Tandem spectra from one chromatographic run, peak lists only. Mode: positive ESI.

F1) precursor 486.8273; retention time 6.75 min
89.0602 (7), 121.1014 (4), 133.0852 (8), 191.1768 (4), 210.1164 (7), 255.2330 (100), 256.2354 (21), 353.2637 (5), 478.3068 (5), 478.8197 (10)

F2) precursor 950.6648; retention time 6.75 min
89.0612 (8), 133.0846 (12), 255.2315 (100), 256.2343 (21), 948.5797 (5), 950.6631 (68)

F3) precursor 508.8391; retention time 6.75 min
89.0610 (23), 133.0859 (17), 201.1832 (5), 211.2075 (11), 218.1163 (5), 227.2000 (16), 254.1480 (10), 255.2313 (100), 256.2285 (13), 327.1988 (5), 383.0484 (6), 476.6544 (5), 507.2918 (18), 508.8413 (7)

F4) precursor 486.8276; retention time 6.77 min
89.0609 (7), 123.1177 (4), 133.0901 (5), 166.0887 (4), 188.0994 (6), 210.1160 (4), 211.2057 (6), 254.1491 (4), 255.2322 (100), 256.2371 (10), 485.2672 (7), 485.3145 (9)

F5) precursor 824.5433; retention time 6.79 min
255.2310 (3), 256.2353 (4), 257.2385 (1), 595.3288 (3), 820.5913 (3), 821.5999 (2), 824.5432 (100)

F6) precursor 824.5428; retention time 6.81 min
255.2311 (4), 256.2357 (4), 595.3312 (3), 820.5916 (3), 821.5114 (1), 821.5922 (2), 824.5428 (100)

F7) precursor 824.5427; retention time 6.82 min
255.2324 (6), 256.2365 (3), 595.3287 (1), 820.5970 (3), 821.5852 (2), 824.5417 (100)

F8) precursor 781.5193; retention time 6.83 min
779.5131 (100), 781.5204 (10)

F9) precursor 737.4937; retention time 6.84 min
735.4870 (100), 737.4931 (10)

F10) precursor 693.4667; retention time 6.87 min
691.4608 (100), 693.4667 (10)

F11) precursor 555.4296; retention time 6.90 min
255.2323 (100), 256.2353 (15), 537.3992 (17), 538.4028 (6), 555.4299 (8)

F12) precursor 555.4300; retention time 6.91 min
255.2324 (100), 256.2357 (18), 537.3991 (14), 538.4041 (5), 555.4296 (6)

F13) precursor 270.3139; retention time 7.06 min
85.1055 (10), 173.1351 (5), 211.2011 (5), 213.1244 (6), 225.2199 (10), 229.2121 (6), 230.1130 (4), 235.2021 (4), 245.0925 (5), 250.1300 (7), 253.2081 (5), 270.3176 (100)

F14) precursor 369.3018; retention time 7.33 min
85.0644 (52), 105.0740 (82), 115.0540 (67), 135.0448 (70), 151.0612 (52), 163.1483 (55), 252.8763 (48), 257.1291 (100), 259.2431 (48), 287.2706 (65), 308.2691 (65), 367.2884 (45)

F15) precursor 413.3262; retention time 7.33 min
123.1174 (5), 179.1791 (6), 191.1433 (5), 226.1800 (4), 287.1986 (5), 310.2455 (6), 322.2661 (4), 350.0686 (4), 353.3087 (7), 359.3427 (4), 375.2799 (4), 411.3673 (5), 411.4868 (14), 413.3211 (100)

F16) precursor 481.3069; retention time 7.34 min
85.1020 (3), 89.0607 (7), 133.0877 (8), 177.1136 (9), 221.1416 (4), 239.2378 (7), 283.2632 (55), 284.2683 (12), 479.3387 (5), 481.3065 (100)

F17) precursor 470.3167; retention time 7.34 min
87.0456 (9), 89.0582 (12), 133.0852 (8), 134.0882 (7), 221.1352 (7), 239.2375 (22), 283.2630 (100), 283.2965 (8), 284.2660 (11), 285.1768 (7), 296.0934 (7), 314.1781 (9), 357.2772 (8), 470.3211 (16)

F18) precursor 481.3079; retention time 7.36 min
89.0606 (3), 133.0822 (5), 155.0974 (3), 166.0928 (2), 177.1131 (2), 188.1005 (1), 239.2366 (3), 265.1635 (2), 283.2633 (30), 284.2674 (5), 377.2139 (2), 471.3165 (2), 479.3328 (5), 481.3070 (100)

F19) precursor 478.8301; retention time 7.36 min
89.0582 (15), 95.0849 (14), 133.0857 (8), 177.1103 (9), 239.2416 (8), 283.2622 (100), 284.2666 (18), 337.2399 (4), 349.1545 (5), 351.2038 (7), 415.2061 (5), 415.8878 (5), 470.8352 (5), 477.2990 (5)

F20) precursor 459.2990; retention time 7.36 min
87.0443 (6), 89.0606 (8), 111.0733 (6), 133.0876 (20), 177.1135 (16), 227.2828 (5), 265.1629 (5), 283.2294 (8), 283.2635 (76), 284.2680 (14), 307.2618 (6), 456.3353 (6), 457.3452 (11), 459.2931 (100)

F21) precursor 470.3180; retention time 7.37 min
89.0589 (11), 103.0691 (8), 130.0732 (8), 138.0529 (8), 188.0618 (10), 241.2466 (8), 280.7156 (8), 283.2175 (8), 283.2633 (100), 284.2661 (36), 359.2549 (10), 409.3434 (9), 422.3576 (9), 470.3227 (13)

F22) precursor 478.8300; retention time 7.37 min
133.0844 (11), 177.1032 (5), 205.1197 (5), 239.2295 (9), 239.2530 (6), 254.1466 (6), 283.2646 (100), 284.2621 (8), 328.2960 (5), 329.7534 (5), 341.2078 (5), 351.2309 (8), 351.7104 (6), 444.2123 (6)

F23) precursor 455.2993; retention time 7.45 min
119.0837 (10), 205.1584 (14), 207.1367 (13), 239.2462 (15), 261.1927 (15), 285.1317 (11), 396.2921 (11), 399.1669 (11), 399.3398 (11), 417.2706 (12), 435.4902 (12), 452.2821 (16), 453.4156 (11), 455.2973 (100)

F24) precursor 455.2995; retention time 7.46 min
95.0886 (9), 177.1723 (6), 181.1255 (6), 184.8983 (9), 215.1872 (5), 225.1240 (6), 237.0547 (8), 283.2623 (10), 301.2001 (4), 330.2810 (5), 404.3078 (5), 408.3457 (4), 438.3355 (6), 455.3003 (100)

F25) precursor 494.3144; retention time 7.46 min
81.0741 (6), 133.0874 (14), 147.1009 (8), 153.0543 (7), 215.1873 (6), 255.2353 (12), 283.2627 (100), 284.2679 (24), 285.2683 (11), 307.1855 (6), 309.2783 (25), 310.2821 (6), 322.2472 (6), 492.3602 (6)

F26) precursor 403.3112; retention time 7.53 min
85.1013 (5), 103.0411 (5), 120.0715 (4), 137.0638 (8), 166.0915 (12), 283.2638 (100), 284.2629 (17), 285.2655 (4), 401.3002 (6)

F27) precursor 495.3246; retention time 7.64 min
89.0603 (7), 133.0851 (7), 177.1120 (5), 283.2628 (100), 284.2696 (16), 285.2730 (5), 475.3712 (4), 477.3748 (16), 478.3703 (7), 493.3491 (5), 495.3293 (64)

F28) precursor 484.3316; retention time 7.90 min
85.1014 (7), 111.1145 (7), 172.1427 (6), 267.2626 (10), 269.2827 (6), 280.2391 (5), 310.8652 (6), 311.1190 (5), 311.2955 (100), 312.3022 (16), 333.1896 (6), 463.2550 (8), 481.3492 (11), 482.5533 (7)

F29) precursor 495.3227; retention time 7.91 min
87.0448 (3), 89.0606 (8), 97.1009 (2), 131.0688 (3), 133.0831 (7), 177.1197 (3), 221.1419 (3), 311.2942 (44), 312.2972 (9), 313.3055 (3), 362.2240 (2), 492.8545 (2), 493.2596 (2), 495.3225 (100)

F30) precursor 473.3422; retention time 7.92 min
88.0416 (5), 89.0609 (24), 95.0840 (6), 133.0839 (39), 171.1391 (8), 177.1137 (12), 199.1306 (5), 221.1394 (8), 267.2681 (8), 283.1783 (5), 311.2954 (100), 312.3011 (24), 333.3216 (5), 471.3430 (9)

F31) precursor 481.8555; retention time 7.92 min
89.0599 (8), 95.0868 (8), 97.0972 (5), 123.1152 (6), 133.0830 (7), 163.1538 (4), 166.0906 (6), 227.1888 (4), 267.2673 (5), 311.2955 (100), 312.2963 (24), 463.4017 (14), 479.2715 (8), 480.3083 (7)

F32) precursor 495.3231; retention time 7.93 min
89.0617 (3), 98.9846 (3), 133.0846 (10), 177.1111 (3), 217.1743 (2), 227.1988 (2), 311.2921 (34), 312.2960 (7), 313.3044 (3), 473.8423 (2), 477.4028 (2), 484.8437 (2), 493.3422 (2), 495.3224 (100)

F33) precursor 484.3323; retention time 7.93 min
81.0682 (10), 89.0570 (17), 97.1015 (11), 133.0849 (19), 134.0902 (7), 144.0838 (7), 166.0885 (6), 254.1202 (7), 254.1458 (8), 311.2948 (100), 312.2936 (9), 313.3019 (8), 467.5475 (7), 481.3492 (9)

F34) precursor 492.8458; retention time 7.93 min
81.0733 (5), 82.0721 (5), 85.0981 (5), 89.0594 (15), 100.1232 (5), 133.0857 (15), 185.1432 (5), 254.1395 (5), 272.1835 (5), 310.0550 (5), 311.2555 (5), 311.2955 (100), 312.3003 (18), 362.1324 (9)

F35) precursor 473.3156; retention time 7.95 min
87.0450 (16), 89.0610 (24), 115.0999 (13), 116.1152 (8), 155.1022 (15), 175.1386 (8), 177.1133 (17), 199.1266 (7), 311.2946 (78), 312.3232 (8), 313.3055 (9), 470.3332 (8), 471.3312 (28), 473.3086 (100)

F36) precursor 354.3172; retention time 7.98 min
77.0042 (28), 81.0681 (8), 99.1122 (8), 131.0888 (8), 135.0854 (18), 169.2002 (9), 253.2783 (9), 295.2807 (14), 309.8984 (10), 313.2870 (28), 331.3044 (100), 332.2313 (9), 332.3080 (12), 354.3164 (41)

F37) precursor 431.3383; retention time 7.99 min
81.0700 (4), 98.9853 (7), 107.0730 (4), 120.0816 (16), 162.0784 (6), 166.0870 (19), 178.1192 (6), 311.2940 (100), 312.2986 (15), 429.7867 (7)

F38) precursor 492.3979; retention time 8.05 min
98.9842 (8), 163.0976 (5), 177.1196 (5), 229.0572 (6), 236.8341 (6), 243.1774 (6), 311.2933 (100), 312.3051 (13), 312.9819 (5), 313.3072 (7), 325.2654 (5), 489.3195 (6), 489.4431 (6)

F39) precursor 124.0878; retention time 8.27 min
83.0606 (12), 124.0861 (100)

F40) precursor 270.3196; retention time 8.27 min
98.9840 (6), 127.1343 (7), 139.1109 (5), 212.1965 (4), 212.8640 (4), 247.9064 (7), 251.1974 (4), 270.3161 (100)

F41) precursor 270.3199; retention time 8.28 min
97.1028 (7), 141.1313 (8), 148.0887 (4), 210.1289 (11), 270.3162 (100)

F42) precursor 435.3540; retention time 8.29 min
82.0747 (6), 93.0701 (5), 98.9841 (100), 111.0081 (5), 116.9935 (4), 118.0748 (5), 123.0769 (6), 227.1974 (5), 228.9984 (5), 229.9961 (4), 311.2942 (11), 349.1728 (4), 433.2445 (7), 433.2987 (19)

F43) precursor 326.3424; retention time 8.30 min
88.0754 (10), 89.0606 (16), 109.0998 (8), 145.1198 (5), 146.8777 (12), 182.1531 (12), 267.2755 (9), 268.2625 (10), 285.2641 (8), 308.3241 (8), 324.2826 (10), 324.3213 (9), 326.3463 (100)

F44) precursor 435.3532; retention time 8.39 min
98.9833 (100), 116.9955 (9), 149.0968 (6), 157.1214 (5), 178.9986 (22), 192.1133 (7), 215.1501 (9), 215.1779 (7), 232.9998 (8), 267.0861 (6), 267.1730 (13), 283.0993 (7), 298.2831 (7), 433.2939 (14)

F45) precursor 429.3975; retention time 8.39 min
97.0728 (6), 109.1003 (100), 110.1047 (8), 127.1105 (11), 156.0937 (4), 165.0899 (7), 244.1429 (4), 262.1561 (6), 267.0962 (7), 329.3455 (6), 393.3663 (8), 394.3805 (6), 399.3226 (5), 427.3011 (28)

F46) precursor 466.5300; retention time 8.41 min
133.0894 (10), 163.1102 (10), 177.1266 (13), 180.1467 (12), 205.1081 (9), 208.0692 (10), 227.1310 (11), 239.1454 (39), 289.1262 (10), 316.1374 (11), 384.2232 (10), 440.2986 (9), 464.2821 (28), 466.5333 (100)

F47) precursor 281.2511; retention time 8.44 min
83.0881 (70), 84.0867 (93), 96.0866 (61), 111.1160 (100), 119.0811 (31), 121.1026 (52), 124.1225 (56), 179.1767 (52), 187.1496 (41), 213.1891 (46), 247.2434 (39), 263.2008 (30), 265.2526 (46)

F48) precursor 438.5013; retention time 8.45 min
88.0469 (9), 98.9830 (43), 138.1373 (7), 180.1078 (8), 184.1324 (8), 194.9570 (7), 203.1786 (7), 209.1895 (7), 269.2779 (9), 283.0996 (9), 291.1947 (8), 436.3515 (11), 436.4290 (9), 438.5016 (100)

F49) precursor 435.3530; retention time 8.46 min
85.0672 (10), 98.9842 (100), 116.9937 (12), 154.9151 (7), 164.9859 (12), 165.0902 (7), 179.0002 (10), 191.1057 (7), 197.0142 (8), 267.1675 (19), 279.0992 (10), 281.1089 (9), 389.3202 (7), 415.3853 (9)

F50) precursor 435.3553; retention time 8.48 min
98.9851 (100), 123.1143 (7), 165.9844 (5), 178.9981 (15), 180.9797 (5), 194.9925 (9), 213.0035 (5), 218.0138 (6), 225.1593 (6), 231.0005 (9), 267.1806 (10), 371.3393 (7), 397.3517 (5), 433.3028 (25)

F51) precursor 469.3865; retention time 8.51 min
123.0817 (7), 126.0235 (6), 144.0966 (5), 231.2009 (8), 370.3217 (6), 379.2332 (6), 421.4754 (6), 423.2267 (7), 466.5345 (39), 467.3028 (18), 467.3332 (16), 467.3806 (10), 467.5391 (25), 469.3833 (100)

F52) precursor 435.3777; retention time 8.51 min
98.9844 (100), 111.1119 (5), 116.9947 (5), 196.1231 (5), 196.9568 (5), 198.0092 (7), 210.9573 (5), 213.0072 (7), 246.1921 (6), 267.1679 (11), 281.1124 (7), 320.8171 (5), 399.3225 (4), 433.3036 (13)

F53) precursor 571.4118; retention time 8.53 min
81.0303 (16), 81.0714 (7), 117.0936 (6), 173.1554 (36), 174.1553 (15), 185.1333 (15), 197.1333 (8), 214.1559 (10), 231.2025 (9), 233.1756 (10), 476.3625 (8), 568.4234 (25), 569.4028 (100), 571.4160 (20)

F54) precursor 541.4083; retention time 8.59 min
87.0453 (25), 160.0722 (10), 173.1208 (10), 192.0990 (15), 201.0278 (10), 227.2048 (9), 233.1744 (14), 265.9351 (10), 283.2858 (18), 337.2362 (9), 430.2321 (10), 503.3433 (13), 510.3156 (12), 541.4111 (100)

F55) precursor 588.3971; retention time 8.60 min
87.0461 (25), 146.1099 (20), 169.1272 (19), 175.1327 (17), 219.1198 (19), 227.2003 (100), 302.1581 (32), 311.3026 (19), 352.2567 (48), 352.9420 (18), 366.2642 (21), 559.0390 (30), 585.4217 (24), 586.0440 (75)

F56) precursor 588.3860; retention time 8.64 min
115.1094 (19), 161.1124 (12), 175.1323 (21), 227.2008 (41), 254.9265 (12), 294.1347 (12), 345.3559 (13), 521.2720 (13), 559.0417 (16), 585.4175 (16), 585.9181 (16), 586.0517 (42), 586.3942 (12), 588.3841 (100)

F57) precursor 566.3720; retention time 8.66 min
221.1287 (10), 227.2002 (77), 228.2134 (16), 243.1755 (11), 282.2778 (56), 310.3129 (34), 311.2939 (16), 349.2284 (13), 433.3950 (11), 551.5496 (11), 563.3802 (12), 564.3564 (20), 564.3856 (16), 566.3718 (100)

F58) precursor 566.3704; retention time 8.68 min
117.0544 (13), 117.0892 (8), 175.1333 (6), 199.1695 (6), 227.1994 (30), 282.2791 (16), 299.3015 (6), 310.3152 (23), 311.3086 (16), 327.3369 (6), 378.2059 (6), 563.3742 (15), 564.3652 (7), 566.3748 (100)

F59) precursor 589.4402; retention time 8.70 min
86.0585 (15), 115.0740 (14), 115.1114 (41), 117.0909 (100), 118.0936 (14), 173.1512 (35), 175.1348 (39), 199.1690 (20), 227.1992 (34), 233.1837 (16), 310.3128 (14), 352.2632 (24), 586.0417 (36), 587.4187 (14)

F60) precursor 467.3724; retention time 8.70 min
109.0972 (30), 126.0232 (33), 131.0859 (23), 210.1928 (24), 262.1096 (37), 301.0720 (20), 312.2804 (22), 323.2689 (23), 341.2430 (25), 341.3221 (21), 394.0084 (21), 465.3538 (20), 465.4920 (20), 467.3693 (100)

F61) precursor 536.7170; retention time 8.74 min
117.0892 (15), 129.0957 (12), 137.1111 (13), 175.1325 (20), 186.1250 (24), 227.2046 (21), 244.1618 (17), 281.2971 (17), 282.2792 (100), 283.2760 (20), 299.3082 (26), 300.3060 (19), 327.2065 (18), 534.4308 (15)

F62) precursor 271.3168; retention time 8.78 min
97.1018 (48), 140.9974 (42), 141.0615 (61), 145.0904 (39), 187.0774 (24), 217.1910 (50), 271.3181 (100)

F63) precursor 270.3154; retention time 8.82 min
125.0981 (7), 146.0706 (8), 270.3177 (100)

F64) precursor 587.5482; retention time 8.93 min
115.1131 (13), 118.0939 (10), 154.0993 (10), 175.1335 (16), 247.1549 (10), 297.2346 (11), 322.2280 (10), 352.2523 (10), 475.9848 (14), 550.4948 (11), 558.0145 (23), 585.4771 (23), 586.0471 (36), 587.5522 (100)

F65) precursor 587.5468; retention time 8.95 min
131.0364 (4), 241.8984 (4), 282.2788 (8), 291.2197 (5), 295.1650 (4), 316.1826 (4), 352.2444 (6), 558.0180 (14), 568.5069 (4), 571.4777 (4), 572.4746 (8), 584.5656 (5), 585.4606 (5), 587.5461 (100)

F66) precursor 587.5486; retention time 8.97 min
87.0463 (7), 147.1134 (6), 163.8838 (6), 208.1421 (6), 213.1543 (9), 283.2693 (7), 328.2816 (9), 335.2399 (7), 558.0172 (19), 569.4368 (8), 584.9066 (7), 585.4266 (7), 585.4734 (10), 587.5530 (100)

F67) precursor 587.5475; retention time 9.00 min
145.0674 (5), 208.9132 (5), 243.1938 (6), 311.2518 (6), 348.2746 (6), 352.2554 (8), 519.3092 (6), 558.0157 (21), 566.5427 (6), 584.4826 (10), 585.3909 (10), 585.4549 (12), 586.0474 (19), 587.5511 (100)

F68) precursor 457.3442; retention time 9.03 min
133.0834 (8), 137.0068 (13), 149.0462 (8), 153.1420 (6), 168.0922 (9), 217.2086 (10), 245.1443 (7), 270.3192 (6), 393.3362 (7), 414.3646 (7), 430.3731 (7), 455.3013 (6), 455.3369 (7), 457.3454 (100)

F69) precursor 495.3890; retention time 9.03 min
87.0374 (11), 98.9845 (100), 173.0227 (10), 267.1671 (15), 279.8088 (8), 304.2984 (12), 413.2234 (10), 431.7781 (11), 435.3617 (53), 436.3640 (9), 457.3446 (22), 477.2520 (9), 493.2508 (10), 493.5512 (8)

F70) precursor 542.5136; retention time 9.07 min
87.0470 (20), 194.1973 (12), 200.1267 (15), 219.1299 (15), 225.0713 (12), 252.2668 (35), 256.2662 (21), 270.2810 (53), 522.4874 (20), 523.4706 (22), 524.5104 (60), 525.5079 (37), 540.5329 (43), 542.5175 (100)

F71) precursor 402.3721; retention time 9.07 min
100.0250 (6), 147.0533 (7), 150.0935 (24), 168.1474 (5), 199.0768 (5), 205.1088 (5), 218.0963 (6), 242.2794 (6), 256.1118 (7), 265.2600 (5), 355.1968 (5), 400.3178 (11), 400.3587 (11), 402.3763 (100)

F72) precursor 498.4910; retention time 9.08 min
98.9837 (52), 238.2559 (11), 256.2645 (11), 267.1716 (30), 268.1743 (18), 270.2788 (32), 271.2844 (19), 435.3573 (19), 457.3399 (28), 480.4832 (62), 481.4834 (26), 495.5699 (26), 496.5655 (19), 498.4924 (100)

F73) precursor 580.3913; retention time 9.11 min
81.0328 (24), 87.0458 (20), 99.0784 (15), 117.0887 (31), 186.1240 (22), 215.1503 (21), 255.2216 (26), 280.2710 (20), 282.2785 (20), 296.2625 (15), 324.2805 (24), 535.5306 (15), 561.4855 (19), 580.3879 (100)

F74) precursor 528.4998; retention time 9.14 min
95.0905 (7), 160.0746 (44), 236.2365 (6), 238.2520 (20), 256.2618 (29), 257.2694 (7), 258.2584 (6), 272.2586 (18), 435.4306 (5), 492.4851 (9), 510.4861 (95), 511.4962 (17), 526.3745 (10), 528.5022 (100)

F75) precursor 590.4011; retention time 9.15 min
117.0889 (18), 119.0899 (11), 124.0063 (13), 177.1174 (9), 215.1447 (15), 233.1858 (11), 267.1792 (9), 310.3092 (20), 313.2693 (10), 587.5507 (100), 588.4534 (10), 588.4857 (12), 588.5591 (24), 590.4015 (84)

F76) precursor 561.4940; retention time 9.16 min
124.0875 (8), 281.2962 (21), 282.2791 (95), 283.2798 (9), 299.3006 (7), 309.3276 (16), 310.3113 (100), 311.3354 (6), 327.3338 (15), 457.2675 (7), 558.3822 (11), 558.8738 (17), 559.3867 (48), 561.4890 (23)

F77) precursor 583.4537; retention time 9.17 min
81.0300 (14), 87.0461 (10), 117.0906 (42), 133.0969 (12), 175.1355 (20), 186.1264 (15), 215.1423 (14), 286.8571 (12), 302.2044 (9), 545.3578 (9), 558.0148 (20), 581.2794 (9), 581.4236 (29), 583.4514 (100)

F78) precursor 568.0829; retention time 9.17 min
281.2975 (12), 282.2795 (87), 283.2827 (19), 299.3054 (18), 309.3276 (16), 310.3111 (81), 311.3118 (19), 327.3365 (14), 328.3404 (5), 565.3311 (5), 565.5674 (100), 566.5675 (40)

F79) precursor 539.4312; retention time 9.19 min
115.0698 (12), 131.0340 (11), 226.2654 (12), 256.2623 (13), 281.2976 (39), 282.2784 (70), 283.2845 (18), 299.3068 (31), 371.1588 (11), 522.4871 (26), 524.4965 (12), 536.3578 (17), 537.5234 (37), 539.4263 (100)

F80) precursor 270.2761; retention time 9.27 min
85.1015 (24), 124.0853 (19), 206.9239 (20), 226.2583 (11), 270.2798 (100)

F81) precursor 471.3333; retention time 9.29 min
95.0881 (6), 111.0063 (5), 118.9969 (4), 176.0264 (4), 201.0464 (6), 231.1678 (4), 299.2575 (5), 301.1529 (5), 331.0789 (4), 377.3279 (4), 435.3687 (7), 451.4018 (5), 453.0014 (4), 471.3293 (100)

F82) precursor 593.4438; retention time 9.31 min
87.0459 (19), 99.0766 (17), 117.0908 (100), 146.1129 (19), 175.1345 (61), 186.1264 (25), 227.1982 (16), 233.1662 (44), 309.3261 (17), 334.2381 (26), 335.2500 (24), 352.2486 (17), 590.4774 (17), 591.3736 (21)

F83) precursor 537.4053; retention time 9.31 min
84.0827 (12), 87.0453 (33), 118.0898 (11), 175.1318 (16), 182.7951 (11), 198.9113 (12), 262.2604 (12), 281.3015 (24), 282.2823 (100), 283.2887 (17), 284.2913 (15), 299.3051 (28), 313.9150 (16), 355.3102 (18)

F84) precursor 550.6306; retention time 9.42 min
117.0662 (6), 157.0994 (7), 157.1198 (6), 221.1334 (5), 232.7473 (6), 263.1392 (6), 265.2094 (5), 298.3503 (7), 299.3565 (7), 383.1368 (5), 387.0285 (5), 473.2787 (5), 494.0019 (9), 550.6354 (100)

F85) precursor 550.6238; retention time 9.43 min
117.0891 (4), 143.0882 (5), 199.1568 (5), 213.2215 (5), 225.0541 (5), 264.2602 (4), 291.2273 (5), 299.3518 (6), 311.2956 (5), 479.3235 (5), 509.4063 (6), 548.4987 (4), 549.0746 (5), 550.6310 (100)

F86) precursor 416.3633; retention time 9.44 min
80.9508 (2), 82.9425 (3), 119.0838 (2), 123.0787 (4), 150.0687 (5), 151.0751 (51), 152.0801 (2), 164.0798 (3), 176.0846 (2), 191.1091 (11), 192.1124 (3), 205.1195 (2), 414.3279 (2), 416.3647 (100)

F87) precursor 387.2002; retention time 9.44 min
109.0634 (13), 110.0681 (4), 123.0815 (8), 137.1335 (5), 159.1163 (5), 341.1884 (8), 385.2578 (17), 385.2939 (22), 385.3466 (100), 387.2021 (49)

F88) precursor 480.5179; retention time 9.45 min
87.0448 (8), 97.1015 (5), 98.9828 (6), 117.0896 (5), 210.1190 (7), 213.1373 (5), 227.2018 (8), 267.1685 (8), 285.2880 (5), 315.1820 (6), 391.2623 (6), 465.3768 (10), 478.4009 (5), 480.5139 (100)

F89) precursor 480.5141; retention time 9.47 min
87.0451 (11), 98.9848 (15), 177.1659 (5), 186.0277 (6), 242.2507 (5), 255.2626 (5), 256.2618 (13), 265.1389 (5), 293.0441 (5), 293.1815 (6), 342.2998 (5), 438.3580 (5), 451.0714 (5), 480.5090 (100)

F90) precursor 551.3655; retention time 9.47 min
114.0899 (33), 135.1155 (55), 186.1238 (44), 190.8995 (45), 264.2685 (48), 268.2679 (57), 280.2669 (39), 296.3433 (55), 298.3466 (57), 299.0609 (55), 300.2803 (36), 465.3848 (36), 518.4893 (48), 536.5179 (100)

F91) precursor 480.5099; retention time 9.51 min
83.0878 (6), 87.0404 (11), 98.9856 (7), 100.9947 (9), 133.0881 (4), 228.2313 (8), 256.2599 (7), 283.1724 (14), 294.0944 (5), 311.1287 (4), 384.1852 (4), 436.3567 (5), 465.3791 (5), 480.5142 (100)

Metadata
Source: Homo sapiens
Instrument: maXis
Preparation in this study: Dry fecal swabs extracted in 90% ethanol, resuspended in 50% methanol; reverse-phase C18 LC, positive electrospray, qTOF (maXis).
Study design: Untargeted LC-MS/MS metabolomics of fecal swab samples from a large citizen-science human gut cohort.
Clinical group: healthy
Material: feces
Extract: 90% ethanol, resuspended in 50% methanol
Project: AmericanGut3K dataset
